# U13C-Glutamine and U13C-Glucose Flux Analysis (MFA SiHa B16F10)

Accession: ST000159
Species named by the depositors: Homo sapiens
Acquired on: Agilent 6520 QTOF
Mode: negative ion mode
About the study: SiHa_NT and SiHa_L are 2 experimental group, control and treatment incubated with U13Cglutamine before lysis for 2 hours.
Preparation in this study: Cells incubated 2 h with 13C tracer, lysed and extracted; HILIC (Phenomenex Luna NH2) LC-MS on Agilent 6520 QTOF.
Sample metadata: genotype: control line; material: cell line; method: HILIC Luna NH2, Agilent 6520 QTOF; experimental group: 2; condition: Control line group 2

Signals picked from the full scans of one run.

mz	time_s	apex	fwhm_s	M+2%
955.974	1617	2.1e5	4	32
1040.041	1617	1.1e5	4	-
966.002	1617	1.0e5	4	-
805.987	1617	9.7e4	4	-
982.998	1617	2.1e4	4	-
999.921	1617	1.5e4	4	106
705.992	1617	1.3e4	4	-
880.023	1617	7.6e3	4	-
996.010	1617	7.2e3	4	-
1030.017	1617	4.6e3	7	-
155.947	1620	1.0e4	394	-
312.987	1623	3.0e3	58	-
194.933	1627	4.6e3	8	-
980.016	1628	4.9e5	4	4
119.036	1628	5.7e4	4	-
805.984	1628	4.9e4	4	-
1040.037	1628	4.6e4	3	-
965.999	1628	2.6e4	3	-
955.971	1628	1.7e4	4	-
982.997	1628	9.0e3	8	-
1001.919	1628	7.1e3	4	-
705.990	1628	7.1e3	4	-
999.918	1628	6.8e3	4	-
996.009	1628	6.8e3	4	-
957.969	1628	6.1e3	4	-
880.019	1628	4.7e3	4	-
416.269	1629	3.2e3	65	-
236.178	1631	3.7e3	22	-
235.182	1633	1.3e4	19	-
289.057	1635	1.9e4	19	-
449.289	1635	3.6e3	58	-
271.101	1636	5.1e4	18	7
59.015	1636	2.9e4	19	-
211.080	1637	4.7e4	18	7
93.036	1637	2.4e4	17	-
980.019	1638	2.9e5	4	4
119.035	1638	4.3e4	4	-
805.987	1638	2.9e4	4	-
999.921	1638	4.0e3	4	-
1001.919	1638	3.9e3	5	-
705.992	1638	3.9e3	4	-
880.025	1638	3.1e3	6	-
1040.040	1639	2.2e4	3	-
966.000	1639	1.9e4	3	-
955.972	1639	1.4e4	4	31
983.002	1639	4.2e3	5	-
227.202	1641	7.6e3	20	-
433.294	1641	4.7e3	69	-
439.113	1642	5.6e3	25	-
265.148	1644	9.5e4	21	6
241.218	1645	3.3e3	22	-
447.275	1646	3.0e3	71	-
285.099	1648	3.2e4	19	11
255.233	1648	4.2e3	22	-
345.115	1649	8.0e3	20	-
283.264	1655	4.2e3	23	-
174.059	1656	2.9e3	116	-
519.109	1658	5.1e3	27	-
980.019	1664	6.3e5	4	5
119.036	1664	1.5e5	4	-
1040.042	1664	1.3e5	3	-
966.002	1664	1.3e5	3	6
955.974	1664	1.1e5	3	33
805.986	1664	9.7e4	4	-
982.996	1664	2.4e4	3	-
999.924	1664	1.7e4	4	102
996.012	1664	1.2e4	4	-
705.993	1664	1.1e4	4	-
880.023	1664	6.8e3	4	-
691.976	1664	5.8e3	6	-
1030.014	1664	3.7e3	5	-
359.117	1666	6.5e3	21	-
466.174	1667	1.3e4	16	-
543.099	1668	8.9e3	28	29
194.912	1669	5.4e3	8	-
405.156	1670	1.9e5	21	12
467.169	1670	5.5e3	17	-
441.132	1671	4.5e4	20	43
465.171	1671	3.7e4	19	-
427.139	1674	3.1e3	22	-
980.017	1675	3.6e5	4	4
119.036	1675	5.9e4	4	1
805.985	1675	3.6e4	4	-
1040.038	1675	3.6e4	4	-
966.000	1675	2.8e4	4	-
955.971	1675	1.8e4	4	33
996.013	1675	8.4e3	5	-
999.921	1675	7.0e3	5	-
1001.917	1675	6.8e3	4	-
983.000	1675	6.3e3	6	-
705.990	1675	5.7e3	4	-
880.020	1675	3.6e3	4	-
194.906	1678	4.6e3	31	-
194.933	1686	3.1e3	17	-
479.175	1690	8.7e3	29	-
263.005	1692	8.8e3	178	-
480.177	1693	4.0e3	26	-
474.842	1705	6.5e3	236	-
396.865	1711	8.4e3	224	-
392.291	1717	8.0e3	45	-
337.898	1718	3.0e3	222	-
332.270	1719	7.7e3	47	-
331.268	1722	2.9e4	48	-
409.244	1724	4.6e3	51	-
367.243	1725	3.6e3	37	-
391.289	1726	2.8e4	46	-
599.231	1727	2.3e4	38	24
635.208	1727	1.1e4	35	56
659.198	1731	3.0e3	78	-
744.554	1769	4.8e3	117	-
390.311	1777	5.9e3	67	-
329.288	1781	7.9e3	66	-
389.309	1782	2.1e4	63	-
793.308	1810	3.5e3	55	-
417.073	1815	6.7e3	4	-
247.045	1827	3.0e3	121	-
247.042	1833	2.9e3	9	-
247.045	1841	2.9e3	37	-
210.929	1855	3.4e3	250	-
417.072	1987	8.6e3	5	-
